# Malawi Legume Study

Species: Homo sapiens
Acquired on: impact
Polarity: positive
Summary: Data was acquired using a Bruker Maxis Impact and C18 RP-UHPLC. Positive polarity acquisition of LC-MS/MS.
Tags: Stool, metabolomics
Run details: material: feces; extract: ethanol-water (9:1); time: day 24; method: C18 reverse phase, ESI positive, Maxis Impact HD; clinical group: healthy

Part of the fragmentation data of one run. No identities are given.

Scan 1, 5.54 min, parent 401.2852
m/z: 115.962 188.151 197.014 263.248 279.228 288.938 303.081 306.280 306.939 308.292 342.059 366.305 375.994 384.304 389.099 399.266 399.315 401.286
rel. int.: 6.7 8.0 6.3 7.6 5.0 5.3 5.9 20.8 5.7 6.3 5.0 12.4 7.1 24.2 5.9 9.7 18.7 100.0

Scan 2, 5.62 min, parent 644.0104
m/z: 141.039 144.112 215.028 224.874 243.019 256.167 281.041 317.060 377.937 445.064 477.118 521.259 557.271 559.302 593.330 598.312 622.071 644.011
rel. int.: 8.3 11.1 8.3 8.0 8.3 8.0 10.2 24.4 8.6 11.1 8.9 21.9 12.0 8.0 9.6 13.6 12.0 100.0

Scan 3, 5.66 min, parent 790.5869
m/z: 117.091 164.920 166.059 168.038 184.073 184.107 200.017 209.012 242.086 288.050 301.116 353.140 731.484 768.576 768.708 774.562 786.615 790.579
rel. int.: 17.3 16.7 16.1 35.2 100.0 18.5 15.4 18.5 18.5 16.1 14.8 14.8 16.1 16.1 31.5 32.7 16.1 79.0

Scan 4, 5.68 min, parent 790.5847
m/z: 117.092 152.011 168.013 168.033 175.130 184.072 224.883 233.180 291.212 350.266 386.907 396.076 398.239 403.171 634.248 644.011 687.265 790.580
rel. int.: 24.5 20.3 14.1 23.4 19.3 46.4 16.7 16.1 14.6 19.3 15.1 18.8 14.1 15.1 20.8 15.1 14.6 100.0

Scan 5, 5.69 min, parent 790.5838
m/z: 83.083 105.112 161.966 166.060 168.038 171.061 174.136 184.072 334.046 349.263 419.036 421.042 455.124 457.209 616.633 771.074 774.574 790.595
rel. int.: 18.2 17.5 20.8 18.8 55.9 16.2 20.8 26.0 17.5 18.2 18.8 16.9 16.2 18.8 19.5 23.4 19.5 100.0

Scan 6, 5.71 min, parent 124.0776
m/z: 83.061
rel. int.: 100.0

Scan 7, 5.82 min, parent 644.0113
m/z: 98.982 102.070 173.024 190.954 216.037 246.917 247.017 281.037 301.117 317.064 317.964 459.244 477.190 508.525 557.284 629.330 632.110 644.010
rel. int.: 8.3 9.9 10.5 7.5 8.8 8.3 7.2 8.8 8.0 30.9 7.7 7.5 13.0 8.8 24.0 10.5 8.8 100.0

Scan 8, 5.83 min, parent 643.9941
m/z: 98.980 127.041 136.997 173.018 182.999 190.953 207.006 208.003 208.950 243.028 250.956 263.048 280.039 281.038 317.059 418.113 522.256 641.885
rel. int.: 68.5 42.5 34.3 79.5 34.3 69.9 100.0 35.6 38.4 39.7 41.1 34.3 39.7 56.2 94.5 39.7 42.5 37.0

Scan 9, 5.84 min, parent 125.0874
m/z: 83.062 84.042 84.961 102.971
rel. int.: 100.0 76.6 89.3 53.2

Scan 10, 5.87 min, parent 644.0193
m/z: 85.029 101.022 109.030 136.922 141.001 183.003 207.006 243.030 280.990 281.038 289.849 317.062 372.984 441.204 448.956 629.325 642.395 644.012
rel. int.: 14.4 7.3 8.1 10.2 8.9 7.6 16.7 10.7 8.1 16.2 9.7 36.0 7.3 8.4 9.7 15.1 7.3 100.0

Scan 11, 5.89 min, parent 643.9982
m/z: 109.062 171.012 184.067 204.963 207.004 242.263 256.033 281.043 313.278 317.065 320.284 325.085 417.341 471.172 539.755 580.311 598.275 629.331
rel. int.: 21.6 26.6 20.1 22.3 100.0 19.4 20.9 53.2 30.9 61.1 19.4 20.9 20.1 28.0 22.3 22.3 20.9 36.0

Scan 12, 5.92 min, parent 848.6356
m/z: 156.934 167.007 184.070 234.186 259.100 288.909 350.116 455.220 463.781 504.200 527.001 537.161 589.999 715.527 782.833 845.160 846.976 848.631
rel. int.: 34.7 37.5 50.0 41.7 34.7 33.3 37.5 34.7 41.7 50.0 50.0 36.1 51.4 34.7 36.1 38.9 44.4 100.0

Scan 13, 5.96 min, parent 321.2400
m/z: 75.037 83.084 97.103 124.120 137.119 139.148 158.071 160.095 161.134 172.098 263.240 264.235 296.921 302.127 318.897 319.160 319.223 321.237
rel. int.: 5.7 5.7 6.4 7.4 5.5 7.4 6.4 5.5 8.6 8.1 8.8 6.0 6.0 4.8 4.8 5.5 7.1 100.0

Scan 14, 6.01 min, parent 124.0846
m/z: 83.062 89.062 124.087
rel. int.: 3.8 6.5 100.0

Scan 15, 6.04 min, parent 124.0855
m/z: 78.036 124.086
rel. int.: 2.3 100.0

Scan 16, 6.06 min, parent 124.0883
m/z: 84.958 90.946 124.087
rel. int.: 6.1 3.4 100.0

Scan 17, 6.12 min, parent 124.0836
m/z: 82.051 84.039 101.932 105.046 107.059 124.086
rel. int.: 2.0 2.6 2.3 3.6 5.6 100.0

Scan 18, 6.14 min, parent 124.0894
m/z: 83.059 84.058 107.056 124.087
rel. int.: 1.8 3.5 1.8 100.0

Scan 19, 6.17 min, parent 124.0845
m/z: 84.052 113.963 124.087
rel. int.: 4.0 2.8 100.0

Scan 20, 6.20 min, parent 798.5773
m/z: 180.063 206.090 263.124 295.090 299.268 308.296 309.305 312.287 315.254 326.307 413.990 520.518 538.521 539.538 540.518 570.423 642.836 795.542
rel. int.: 5.3 4.9 5.3 4.8 4.8 6.8 5.6 5.9 5.8 14.0 5.3 9.7 100.0 32.0 8.4 5.3 4.8 5.8

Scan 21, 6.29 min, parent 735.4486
m/z: 87.100 140.067 184.072 185.068 197.025 269.190 285.173 304.263 305.161 434.227 490.219 505.690 563.512 565.508 631.418 689.450 733.562 735.450
rel. int.: 7.2 7.7 100.0 8.9 6.4 6.9 7.2 11.4 7.2 6.2 7.4 7.9 8.1 6.2 6.2 14.6 14.3 98.0

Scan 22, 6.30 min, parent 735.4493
m/z: 84.044 87.045 184.048 184.073 185.074 230.197 281.180 282.292 323.980 343.182 372.221 517.205 526.148 564.535 586.265 689.445 733.628 735.452
rel. int.: 3.9 4.6 6.1 100.0 9.4 4.2 3.9 4.1 3.9 4.5 6.7 4.8 4.5 4.5 4.2 12.3 5.1 46.8

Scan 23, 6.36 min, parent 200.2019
m/z: 82.064 84.090 97.102 114.974 128.094 129.937 200.199
rel. int.: 8.5 6.7 10.7 6.1 7.6 7.3 100.0

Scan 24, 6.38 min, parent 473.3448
m/z: 95.085 135.002 166.051 183.019 194.106 216.062 251.129 291.224 308.037 327.270 345.246 367.947 420.190 424.459 433.310 439.113 471.339 473.346
rel. int.: 10.5 7.3 6.2 5.4 5.6 5.6 8.1 6.2 5.4 5.4 6.2 6.2 5.9 6.2 7.5 10.5 15.3 100.0

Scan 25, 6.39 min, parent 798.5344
m/z: 184.076 211.217 252.264 308.290 356.853 419.219 502.491 520.507 520.523 521.511 536.201 538.521 539.523 540.510 540.543 557.542 787.498 794.596
rel. int.: 12.2 3.7 3.3 4.9 3.4 4.4 4.7 7.9 8.6 4.1 3.6 100.0 41.0 4.6 3.6 3.9 4.4 3.6

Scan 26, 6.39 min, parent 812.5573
m/z: 147.013 184.073 267.276 300.131 306.286 326.306 504.247 534.527 550.513 552.458 552.536 553.540 554.545 625.244 643.995 792.670 810.585 812.561
rel. int.: 5.8 54.2 5.7 5.5 10.2 12.0 5.7 12.8 18.6 15.1 100.0 41.8 14.1 8.9 5.8 7.5 7.7 13.3

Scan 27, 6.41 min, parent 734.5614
m/z: 86.102 183.811 184.074 185.073 283.913 284.933 285.056 301.171 304.265 309.130 552.290 563.508 665.454 675.534 691.352 731.352 731.591 734.568
rel. int.: 3.9 2.7 100.0 7.9 2.5 2.6 2.4 4.1 5.2 2.7 2.4 3.2 3.0 3.7 2.9 2.6 7.0 21.0

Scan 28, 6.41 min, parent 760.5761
m/z: 184.073 185.170 216.129 238.106 257.128 299.141 313.272 341.130 398.254 455.215 583.246 612.942 642.868 671.149 757.582 758.029 758.562 760.578
rel. int.: 100.0 10.0 7.3 8.6 6.5 6.8 7.3 6.2 7.0 6.2 7.3 6.8 7.8 7.0 6.8 6.5 10.8 26.2

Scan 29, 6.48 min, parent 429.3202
m/z: 84.081 85.026 97.065 128.952 164.072 168.069 321.210 341.178 345.166 350.311 359.243 382.288 383.139 421.703 426.343 427.360 427.392 429.318
rel. int.: 4.7 4.9 6.2 4.9 6.2 6.2 4.4 4.4 4.7 6.2 4.9 5.1 4.9 8.7 6.4 13.8 6.2 100.0

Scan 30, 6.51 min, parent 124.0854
m/z: 83.059 84.042 110.086 124.086
rel. int.: 3.1 2.4 1.8 100.0

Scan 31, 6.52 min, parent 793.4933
m/z: 169.038 183.968 184.074 326.307 337.105 338.112 520.509 537.499 538.519 538.796 539.533 662.957 747.487 790.527 790.566 790.600 791.545 793.503
rel. int.: 7.8 6.4 35.9 10.5 18.6 6.4 19.0 6.0 100.0 8.5 9.1 7.0 10.1 9.7 8.0 9.5 8.0 95.3

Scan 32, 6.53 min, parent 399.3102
m/z: 81.073 85.030 95.119 133.061 144.101 147.119 171.986 215.942 244.208 246.180 257.139 260.144 293.206 368.948 377.720 394.160 397.303 399.306
rel. int.: 7.3 28.7 6.7 7.6 6.9 6.5 4.8 6.0 6.0 5.4 5.8 5.0 5.0 6.7 6.7 9.7 7.8 100.0

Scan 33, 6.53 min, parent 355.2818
m/z: 107.050 121.095 128.954 159.010 160.990 175.143 184.071 218.999 219.224 223.124 291.005 331.049 331.299 332.304 349.309 353.179 353.258 355.281
rel. int.: 9.4 9.1 6.4 7.0 11.7 8.1 12.8 8.7 13.1 12.4 10.7 7.0 10.1 10.4 11.4 7.0 7.0 100.0

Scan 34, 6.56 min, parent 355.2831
m/z: 77.006 95.015 154.946 167.046 184.073 218.925 227.123 238.136 239.011 258.235 296.336 297.154 321.215 331.273 338.336 344.657 353.166 355.283
rel. int.: 5.5 7.1 4.7 8.5 8.8 7.7 4.9 5.2 5.5 8.8 5.2 5.8 9.0 5.2 9.3 9.6 6.0 100.0

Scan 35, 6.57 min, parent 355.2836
m/z: 113.077 124.998 158.963 179.013 184.075 197.079 218.917 219.104 233.190 258.778 293.208 293.270 297.125 300.038 309.133 313.300 349.311 355.279
rel. int.: 5.4 6.0 4.8 5.8 6.2 4.8 5.2 4.2 5.8 6.7 4.2 5.0 4.4 6.0 4.2 4.4 6.0 100.0

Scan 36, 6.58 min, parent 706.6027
m/z: 86.097 124.999 166.082 167.983 184.038 184.072 185.074 227.131 409.167 517.036 563.504 566.542 567.544 643.948 644.023 703.035 703.553 704.533
rel. int.: 3.8 13.2 4.9 4.1 5.1 100.0 8.1 4.3 3.7 4.4 3.8 25.0 20.1 3.8 4.8 4.5 7.4 6.5

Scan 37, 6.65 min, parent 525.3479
m/z: 83.085 106.048 117.093 124.121 184.076 211.983 341.304 346.036 350.386 421.266 454.113 458.158 461.227 509.421 510.145 522.274 522.360 525.353
rel. int.: 7.6 18.8 16.6 7.4 24.8 7.9 84.7 7.1 7.6 7.9 8.4 7.4 7.9 11.7 8.7 7.4 7.4 100.0

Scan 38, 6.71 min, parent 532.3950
m/z: 163.035 208.073 210.859 244.124 278.103 323.129 337.259 419.101 460.806 475.353 477.753 512.143 512.419 514.159 514.451 529.255 530.150 532.393
rel. int.: 12.7 11.2 8.6 11.2 12.2 17.8 13.7 9.1 11.2 10.7 12.2 16.7 13.7 10.7 9.1 10.7 17.8 100.0

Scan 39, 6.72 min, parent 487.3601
m/z: 85.099 111.115 131.036 134.059 162.114 174.090 195.142 205.088 312.248 313.276 315.287 349.202 409.207 417.007 426.214 432.306 443.253 487.360
rel. int.: 2.7 2.4 3.4 2.4 3.3 2.8 3.1 2.5 3.1 11.8 2.9 2.5 2.8 3.2 3.4 2.8 2.5 100.0

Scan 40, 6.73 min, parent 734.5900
m/z: 86.096 115.962 124.999 166.062 184.073 282.281 377.263 404.276 556.490 591.566 721.534 731.583 732.609 734.581
rel. int.: 3.1 2.3 2.6 3.0 100.0 2.3 5.7 2.2 2.0 2.1 2.2 2.2 3.1 26.6

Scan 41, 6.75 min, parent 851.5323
m/z: 149.131 158.078 235.131 286.993 304.994 347.164 377.256 512.219 553.448 568.521 588.528 610.396 725.216 805.527 827.891 847.583 848.591 851.534
rel. int.: 4.2 5.6 3.9 4.4 6.0 4.4 4.5 3.8 3.8 4.4 6.0 4.4 3.8 12.4 4.4 7.7 4.4 100.0

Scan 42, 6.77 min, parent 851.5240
m/z: 87.038 125.001 147.018 163.117 184.053 203.176 216.075 231.088 330.960 394.087 443.235 539.284 546.661 623.329 782.100 806.554 847.543 851.521
rel. int.: 7.1 6.8 6.5 7.3 7.1 6.5 7.6 6.5 6.5 8.7 9.0 7.3 6.8 6.8 10.6 19.6 9.2 100.0

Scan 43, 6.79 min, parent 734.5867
m/z: 125.001 164.013 184.074 613.384 649.637 731.606 732.607
rel. int.: 6.4 2.3 100.0 2.3 2.3 5.3 3.2

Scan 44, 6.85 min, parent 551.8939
m/z: 75.045 100.082 115.075 117.087 145.086 169.091 179.088 186.123 215.148 227.181 239.242 257.192 297.103 311.080 319.256 357.771 424.772 544.393
rel. int.: 42.0 30.7 31.8 77.3 34.1 30.7 33.0 100.0 36.4 30.7 37.5 38.6 28.4 33.0 31.8 34.1 30.7 39.8

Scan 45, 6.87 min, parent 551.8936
m/z: 111.119 120.957 124.077 153.069 175.133 184.075 189.164 233.178 253.096 273.182 278.896 282.996 302.721 343.128 371.100 503.325 509.808 549.388
rel. int.: 64.9 56.8 86.5 64.9 70.3 94.5 100.0 62.1 70.3 62.1 81.1 59.5 75.6 59.5 70.3 78.4 67.6 62.1

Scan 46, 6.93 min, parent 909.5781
m/z: 168.062 168.962 180.088 183.064 203.124 237.974 286.993 377.198 431.192 441.231 604.042 643.546 863.578 865.549 905.576 905.624 906.626 909.579
rel. int.: 7.8 6.9 6.9 9.2 6.9 8.6 12.4 7.5 6.9 10.1 8.9 8.6 19.8 8.3 9.5 8.6 15.5 100.0

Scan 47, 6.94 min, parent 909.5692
m/z: 104.110 145.083 155.005 183.063 355.238 582.302 582.530 602.311 608.550 771.919 779.554 795.044 864.574 886.085 905.618 906.641 907.617 909.573
rel. int.: 7.2 5.3 7.0 7.9 7.9 6.5 9.5 5.3 6.5 7.9 11.2 6.0 6.5 8.4 11.2 5.8 6.3 100.0

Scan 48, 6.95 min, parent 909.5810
m/z: 173.022 200.988 240.004 284.273 311.189 317.064 361.133 413.274 477.918 515.307 526.282 646.603 851.513 863.566 905.628 906.648 907.687 909.581
rel. int.: 4.9 7.1 5.1 8.5 5.4 6.5 4.9 5.4 5.4 5.6 5.1 5.4 6.5 20.8 21.2 10.7 5.1 100.0

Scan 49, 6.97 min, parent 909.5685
m/z: 88.048 99.080 103.040 104.104 117.091 126.025 229.009 319.070 337.150 579.941 670.960 763.512 863.569 864.575 865.582 905.611 907.558 909.577
rel. int.: 4.8 5.0 5.4 5.9 5.4 5.0 5.0 6.5 5.8 5.8 6.5 5.0 5.8 6.1 10.2 8.5 5.8 100.0

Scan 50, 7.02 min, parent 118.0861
m/z: 105.519 118.085
rel. int.: 5.0 100.0

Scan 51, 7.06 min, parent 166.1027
m/z: 84.964 108.065 124.033 124.086 125.065 125.085 148.075 151.003 166.099
rel. int.: 8.7 9.9 5.2 71.0 7.0 14.2 7.5 9.0 100.0

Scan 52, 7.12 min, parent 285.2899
m/z: 80.949 90.976 113.060 125.058 137.131 143.030 155.081 155.140 168.032 182.164 194.193 216.925 236.087 249.211 275.023 285.292
rel. int.: 7.0 7.6 8.0 8.6 8.0 8.3 5.3 6.0 5.3 7.0 14.6 6.3 12.3 9.3 7.3 100.0

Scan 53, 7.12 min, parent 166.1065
m/z: 83.053 107.050 108.009 124.051 124.086 125.058 125.092 126.122 134.051 148.087
rel. int.: 6.6 5.4 7.1 8.3 100.0 4.7 7.9 4.3 5.8 10.1

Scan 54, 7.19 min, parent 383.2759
m/z: 125.020 136.053 184.072 197.078 199.083 206.090 216.873 227.162 255.959 283.926 324.261 330.686 345.150 374.670 381.128 381.330 381.428 383.277
rel. int.: 5.5 8.0 8.0 10.5 6.2 8.9 9.5 5.8 7.7 10.8 5.8 7.1 19.7 7.1 7.7 9.5 6.5 100.0

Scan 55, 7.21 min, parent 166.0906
m/z: 83.044 84.045 107.056 123.064 124.086 125.067 143.997 148.085 149.088 161.990
rel. int.: 9.4 7.8 6.8 6.8 100.0 6.8 12.6 8.7 15.9 5.2

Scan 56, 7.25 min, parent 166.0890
m/z: 81.041 83.061 84.961 85.038 123.090 124.085 125.068 125.088 137.099
rel. int.: 4.6 4.6 12.7 5.8 8.4 100.0 9.9 7.9 6.6

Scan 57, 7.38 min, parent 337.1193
m/z: 132.984 140.064 201.075 216.081 249.152 256.113
rel. int.: 71.5 57.2 71.5 45.7 100.0 65.7

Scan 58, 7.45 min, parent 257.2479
m/z: 83.086 85.097 88.037 89.062 95.082 96.083 97.065 103.074 107.078 109.000 109.023 117.086 135.066 149.113 201.193 205.177 241.141 257.245
rel. int.: 13.5 11.1 6.1 13.0 10.1 7.4 6.6 6.9 5.6 6.9 5.8 8.2 4.8 6.9 5.6 9.0 6.3 100.0

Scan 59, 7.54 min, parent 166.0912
m/z: 107.059 124.087 125.073 151.097
rel. int.: 4.6 100.0 6.7 4.9

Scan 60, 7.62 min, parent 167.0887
m/z: 122.038 124.087 125.082 148.081 149.054 149.073 150.092
rel. int.: 10.8 100.0 17.1 7.7 8.3 12.0 8.5

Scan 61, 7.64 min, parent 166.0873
m/z: 81.042 82.026 84.046 124.087 125.083 126.066 149.073
rel. int.: 8.8 2.6 3.5 100.0 7.6 4.9 2.9

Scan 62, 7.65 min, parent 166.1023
m/z: 83.058 97.079 98.986 124.088 125.080 126.050 126.075 138.102 148.079 150.072 151.013
rel. int.: 4.6 3.9 6.5 100.0 2.8 4.6 3.0 9.5 4.0 9.6 4.0

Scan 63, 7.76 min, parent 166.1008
m/z: 80.048 83.057 85.040 85.052 107.061 123.091 124.087 125.076 126.050 138.091 148.085 151.005 166.101
rel. int.: 3.1 4.3 7.5 4.5 4.7 3.7 100.0 6.9 4.1 4.3 5.9 6.3 91.4

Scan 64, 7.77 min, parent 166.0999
m/z: 84.048 85.049 124.060 124.087 125.073 125.093 126.060 126.076 166.098
rel. int.: 3.6 2.5 5.3 47.9 21.0 7.6 2.5 2.7 100.0

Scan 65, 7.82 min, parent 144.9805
m/z: 85.038 102.066 121.965 123.844 123.962 131.958
rel. int.: 21.1 9.9 100.0 6.5 20.5 7.5

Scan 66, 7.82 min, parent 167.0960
m/z: 124.086 125.064 125.082 125.984 126.097 138.067 140.081 165.123 167.098
rel. int.: 100.0 7.8 13.6 2.9 3.7 4.3 3.7 3.7 10.5

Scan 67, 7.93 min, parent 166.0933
m/z: 81.043 84.044 85.030 107.059 108.063 124.087 125.071 126.079 137.099 148.087 166.097
rel. int.: 4.0 3.8 4.0 5.1 3.6 80.7 11.9 4.6 3.1 7.4 100.0

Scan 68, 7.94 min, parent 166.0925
m/z: 75.093 81.038 83.058 84.044 107.058 124.087 125.072 125.087 148.088
rel. int.: 3.5 3.9 4.7 3.0 3.5 100.0 12.8 8.9 18.4

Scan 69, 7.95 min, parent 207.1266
m/z: 80.949 125.086 126.139 139.079 148.087 150.008 150.067 160.089 164.085 165.111 166.091 190.096 207.124
rel. int.: 6.1 12.0 12.0 5.5 21.4 9.1 22.7 6.5 8.4 62.8 10.4 13.6 100.0

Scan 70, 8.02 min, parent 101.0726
m/z: 100.074 100.108 101.070
rel. int.: 6.1 13.5 100.0

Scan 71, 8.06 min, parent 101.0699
m/z: 98.006 101.071
rel. int.: 7.3 100.0

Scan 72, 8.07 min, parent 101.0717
m/z: 83.086 101.070
rel. int.: 20.7 100.0

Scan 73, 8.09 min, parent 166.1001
m/z: 84.046 85.037 124.051 124.087 125.075 125.088 139.089 148.090 149.068 166.097
rel. int.: 8.9 3.0 3.7 100.0 9.4 10.4 4.8 3.0 6.9 98.8

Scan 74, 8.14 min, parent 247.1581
m/z: 107.965 124.087 148.087 189.110 206.139 222.153
rel. int.: 5.9 100.0 4.2 11.2 9.1 6.6
